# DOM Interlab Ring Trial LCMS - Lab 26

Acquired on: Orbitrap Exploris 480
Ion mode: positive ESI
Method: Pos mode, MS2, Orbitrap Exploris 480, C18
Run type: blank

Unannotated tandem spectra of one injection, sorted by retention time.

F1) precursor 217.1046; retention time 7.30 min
big peaks, above 30% of base peak | 202.0777, 217.1048
mid-size peaks, 5-30% | 203.0834
small peaks, below 5% | 80.9477

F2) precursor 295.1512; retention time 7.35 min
big peaks, above 30% of base peak | 202.0777, 295.1515
mid-size peaks, 5-30% | 123.0418, 203.0840, 235.1306, 237.1098

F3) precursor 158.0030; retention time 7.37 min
big peaks, above 30% of base peak | 125.0025
mid-size peaks, 5-30% | 97.0076, 106.9919, 130.0079, 148.0185, 158.0027

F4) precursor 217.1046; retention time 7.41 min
big peaks, above 30% of base peak | 202.0777, 217.1046
mid-size peaks, 5-30% | 203.0822
small peaks, below 5% | 80.9478

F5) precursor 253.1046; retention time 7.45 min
big peaks, above 30% of base peak | 202.0777
mid-size peaks, 5-30% | 121.9662, 123.0418, 185.9041, 203.0830, 229.8939, 253.1053
small peaks, below 5% | 126.8669, 193.1222, 235.1325

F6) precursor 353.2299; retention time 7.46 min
big peaks, above 30% of base peak | 202.0777, 353.2300
mid-size peaks, 5-30% | 203.0846
small peaks, below 5% | 223.0939

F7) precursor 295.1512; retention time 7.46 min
big peaks, above 30% of base peak | 202.0777, 295.1513
mid-size peaks, 5-30% | 123.0415, 203.0825, 237.1096, 277.2161

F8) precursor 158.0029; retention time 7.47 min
big peaks, above 30% of base peak | 125.0025
mid-size peaks, 5-30% | 97.0075, 106.9919, 130.0079, 148.0185, 158.0028

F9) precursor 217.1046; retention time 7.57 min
big peaks, above 30% of base peak | 202.0777, 217.1047
mid-size peaks, 5-30% | 203.0841

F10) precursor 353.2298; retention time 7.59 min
big peaks, above 30% of base peak | 202.0777, 353.2300
mid-size peaks, 5-30% | 203.0820
small peaks, below 5% | 123.0418

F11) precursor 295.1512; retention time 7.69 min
big peaks, above 30% of base peak | 202.0777, 295.1517
mid-size peaks, 5-30% | 123.0420, 123.0807, 203.0827, 237.1102, 277.2162
small peaks, below 5% | 207.0992

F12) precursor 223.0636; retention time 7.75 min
big peaks, above 30% of base peak | 202.0777
mid-size peaks, 5-30% | 149.0235, 176.9808, 177.1273, 199.9963, 200.0167, 203.0818, 223.0637
small peaks, below 5% | 121.1011, 149.0963, 205.0858

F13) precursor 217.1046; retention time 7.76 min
big peaks, above 30% of base peak | 202.0777, 217.1049
mid-size peaks, 5-30% | 203.0835

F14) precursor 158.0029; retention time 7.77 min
big peaks, above 30% of base peak | 106.9919, 125.0025
mid-size peaks, 5-30% | 97.0075, 102.0913, 130.0079, 148.0185, 158.0027
small peaks, below 5% | 78.9969

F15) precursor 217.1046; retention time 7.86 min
big peaks, above 30% of base peak | 202.0777, 217.1047
mid-size peaks, 5-30% | 203.0850

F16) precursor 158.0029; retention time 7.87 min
big peaks, above 30% of base peak | 106.9919, 125.0025
mid-size peaks, 5-30% | 97.0076, 102.0914, 130.0079, 148.0186, 158.0029

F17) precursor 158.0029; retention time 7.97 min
big peaks, above 30% of base peak | 106.9919, 125.0025
mid-size peaks, 5-30% | 97.0076, 102.0913, 130.0079, 148.0185, 158.0030

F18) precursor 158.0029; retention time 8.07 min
big peaks, above 30% of base peak | 106.9919, 125.0025
mid-size peaks, 5-30% | 97.0076, 102.0912, 130.0079, 148.0186, 158.0029

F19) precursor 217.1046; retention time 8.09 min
big peaks, above 30% of base peak | 202.0777, 217.1048
mid-size peaks, 5-30% | 203.0826

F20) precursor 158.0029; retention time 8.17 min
big peaks, above 30% of base peak | 106.9919, 125.0025
mid-size peaks, 5-30% | 97.0075, 102.0913, 130.0078, 148.0184, 158.0029

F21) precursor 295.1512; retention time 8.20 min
big peaks, above 30% of base peak | 202.0777, 295.1517
mid-size peaks, 5-30% | 123.0419, 123.0808, 203.0838, 237.1097
small peaks, below 5% | 181.0836

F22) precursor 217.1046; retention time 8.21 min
big peaks, above 30% of base peak | 202.0777, 217.1046
mid-size peaks, 5-30% | 203.0840
small peaks, below 5% | 80.9479

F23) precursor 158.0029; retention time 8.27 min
big peaks, above 30% of base peak | 106.9919, 125.0025
mid-size peaks, 5-30% | 97.0075, 102.0913, 130.0079, 148.0185, 158.0029
small peaks, below 5% | 78.9968

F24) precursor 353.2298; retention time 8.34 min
big peaks, above 30% of base peak | 202.0777, 353.2299
mid-size peaks, 5-30% | 203.0826
small peaks, below 5% | 123.0418, 223.0939, 295.1524, 313.0932

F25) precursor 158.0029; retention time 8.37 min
big peaks, above 30% of base peak | 106.9920, 125.0026
mid-size peaks, 5-30% | 97.0076, 102.0913, 130.0080, 148.0187, 158.0029

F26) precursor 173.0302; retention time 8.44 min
big peaks, above 30% of base peak | 150.0142
mid-size peaks, 5-30% | 114.9715, 122.0192, 131.9297, 132.0038, 149.9404, 173.0302
small peaks, below 5% | 91.9556, 137.9875

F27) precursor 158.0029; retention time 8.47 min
big peaks, above 30% of base peak | 106.9919, 125.0026
mid-size peaks, 5-30% | 97.0076, 102.0913, 130.0079, 148.0186, 158.0028

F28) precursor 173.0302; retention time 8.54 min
big peaks, above 30% of base peak | 150.0141
mid-size peaks, 5-30% | 91.9555, 114.9714, 122.0192, 131.9299, 132.0034, 137.9875, 149.9404, 173.0301
small peaks, below 5% | 90.9031

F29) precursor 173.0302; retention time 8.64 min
big peaks, above 30% of base peak | 150.0142
mid-size peaks, 5-30% | 114.9715, 122.0192, 131.9299, 132.0037, 137.9878, 145.1013, 149.9405, 173.0301
small peaks, below 5% | 145.0355

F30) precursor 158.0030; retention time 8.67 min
big peaks, above 30% of base peak | 125.0025
mid-size peaks, 5-30% | 97.0076, 102.0913, 106.9920, 130.0080, 148.0186, 158.0029

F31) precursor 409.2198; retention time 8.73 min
big peaks, above 30% of base peak | 202.0777, 409.2198
mid-size peaks, 5-30% | 123.0417, 203.0809, 237.1102
small peaks, below 5% | 195.0991

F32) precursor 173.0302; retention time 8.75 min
big peaks, above 30% of base peak | 150.0142, 173.0301
mid-size peaks, 5-30% | 114.9715, 122.0192, 131.9298, 132.0036, 137.9875, 149.9404
small peaks, below 5% | 91.9554, 145.0354, 145.1012

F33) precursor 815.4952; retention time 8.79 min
big peaks, above 30% of base peak | 202.0777, 589.4805, 815.4963
mid-size peaks, 5-30% | 203.0860, 351.2510, 353.2660
small peaks, below 5% | 188.1210, 250.9560, 285.7989, 488.6792, 794.0320

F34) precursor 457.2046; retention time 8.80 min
big peaks, above 30% of base peak | 202.0777
mid-size peaks, 5-30% | 123.0417, 137.0576, 203.0817

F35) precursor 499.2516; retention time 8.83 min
big peaks, above 30% of base peak | 202.0777
mid-size peaks, 5-30% | 123.0418, 137.0573, 181.0836, 203.0832, 499.2522

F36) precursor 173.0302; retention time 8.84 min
big peaks, above 30% of base peak | 150.0142
mid-size peaks, 5-30% | 114.9716, 122.0192, 131.9300, 132.0036, 137.9876, 149.9404, 173.0300
small peaks, below 5% | 145.0352, 145.1010

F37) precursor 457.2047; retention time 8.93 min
big peaks, above 30% of base peak | 202.0777
mid-size peaks, 5-30% | 121.0623, 123.0418, 137.0575, 203.0805, 457.2064

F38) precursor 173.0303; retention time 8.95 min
big peaks, above 30% of base peak | 150.0142
mid-size peaks, 5-30% | 114.9715, 122.0192, 131.9301, 132.0036, 137.9876, 149.9404, 173.0302
small peaks, below 5% | 91.9556, 145.1013

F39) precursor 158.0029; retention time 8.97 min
big peaks, above 30% of base peak | 125.0025, 148.0185
mid-size peaks, 5-30% | 97.0076, 102.0913, 106.9919, 130.0079, 158.0030

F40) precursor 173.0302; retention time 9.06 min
big peaks, above 30% of base peak | 150.0142
mid-size peaks, 5-30% | 99.0034, 114.9715, 122.0192, 131.9299, 132.0036, 137.9875, 149.9403, 173.0300
small peaks, below 5% | 91.9555, 145.1015

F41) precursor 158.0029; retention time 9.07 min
big peaks, above 30% of base peak | 106.9919, 125.0025
mid-size peaks, 5-30% | 97.0075, 102.0914, 130.0077, 148.0184, 158.0028

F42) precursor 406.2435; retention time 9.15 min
big peaks, above 30% of base peak | 202.0777
mid-size peaks, 5-30% | 203.0839

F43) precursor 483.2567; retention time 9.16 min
big peaks, above 30% of base peak | 202.0777
mid-size peaks, 5-30% | 123.0419, 203.0810, 483.2559
small peaks, below 5% | 235.1301

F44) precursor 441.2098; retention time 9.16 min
big peaks, above 30% of base peak | 202.0777
mid-size peaks, 5-30% | 123.0417, 137.0574, 203.0838, 237.1107, 251.1257, 441.2089
small peaks, below 5% | 311.1471

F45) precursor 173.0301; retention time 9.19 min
big peaks, above 30% of base peak | 150.0142
mid-size peaks, 5-30% | 114.9714, 122.0192, 132.0037, 137.9877, 149.9402, 173.0302
small peaks, below 5% | 91.9555, 99.0032, 131.0859, 145.1013

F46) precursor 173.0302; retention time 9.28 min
big peaks, above 30% of base peak | 150.0142, 173.0302
mid-size peaks, 5-30% | 114.9716, 122.0193, 131.9299, 132.0037, 145.0352, 149.9405
small peaks, below 5% | 137.9875, 145.1012

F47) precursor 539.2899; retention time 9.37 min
big peaks, above 30% of base peak | 202.0777, 539.2851
mid-size peaks, 5-30% | 71.0856, 73.0284, 83.0856, 85.0284, 95.0855, 109.0285, 111.0438, 127.0390, 191.0008, 203.0839, 239.2369, 313.2739

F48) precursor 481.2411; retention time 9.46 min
big peaks, above 30% of base peak | 202.0777
mid-size peaks, 5-30% | 123.0416, 137.0575, 179.0674, 203.0822, 237.1102, 277.1407, 351.1774, 481.2426
small peaks, below 5% | 181.0840, 235.1308, 251.1242

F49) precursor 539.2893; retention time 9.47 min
big peaks, above 30% of base peak | 202.0777, 539.2850
mid-size peaks, 5-30% | 71.0857, 73.0285, 81.0699, 83.0856, 85.0284, 95.0857, 111.0440, 127.0388, 191.0013, 203.0813, 239.2369, 313.2739

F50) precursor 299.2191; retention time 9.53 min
big peaks, above 30% of base peak | 202.0777, 299.2192
mid-size peaks, 5-30% | 203.0831

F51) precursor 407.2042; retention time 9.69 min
big peaks, above 30% of base peak | 202.0777
mid-size peaks, 5-30% | 203.0810, 277.1412, 407.2043
small peaks, below 5% | 123.0808

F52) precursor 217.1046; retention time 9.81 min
big peaks, above 30% of base peak | 202.0777, 217.1047
mid-size peaks, 5-30% | 203.0814
small peaks, below 5% | 80.9479, 147.1164, 161.1321

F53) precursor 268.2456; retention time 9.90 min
big peaks, above 30% of base peak | 202.0777
mid-size peaks, 5-30% | 75.0261, 77.0417, 91.0573, 93.0366, 97.1011, 105.0730, 114.0734, 116.0526, 203.0810, 245.2295, 268.2455
small peaks, below 5% | 83.0856, 111.1167

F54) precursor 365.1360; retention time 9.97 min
big peaks, above 30% of base peak | 202.0777, 365.1359
mid-size peaks, 5-30% | 203.0815
small peaks, below 5% | 123.0808, 193.0839, 307.1512

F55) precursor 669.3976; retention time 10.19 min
big peaks, above 30% of base peak | 202.0777, 497.3835
mid-size peaks, 5-30% | 125.0962, 203.0838
small peaks, below 5% | 97.1012

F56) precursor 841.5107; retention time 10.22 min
big peaks, above 30% of base peak | 202.0777, 615.4962, 841.5112
mid-size peaks, 5-30% | 203.0811, 377.2663, 579.2789, 603.2814

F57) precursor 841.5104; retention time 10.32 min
big peaks, above 30% of base peak | 202.0777, 615.4954, 841.5126
mid-size peaks, 5-30% | 203.0835, 377.2666

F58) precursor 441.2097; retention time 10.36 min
big peaks, above 30% of base peak | 202.0777
mid-size peaks, 5-30% | 123.0420, 203.0810, 251.1261, 441.2094

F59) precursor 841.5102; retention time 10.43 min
big peaks, above 30% of base peak | 202.0777, 615.4962, 841.5110
mid-size peaks, 5-30% | 203.0836, 377.2673, 603.2797

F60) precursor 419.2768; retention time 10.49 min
big peaks, above 30% of base peak | 202.0777, 419.2772
mid-size peaks, 5-30% | 203.0809
small peaks, below 5% | 361.2729
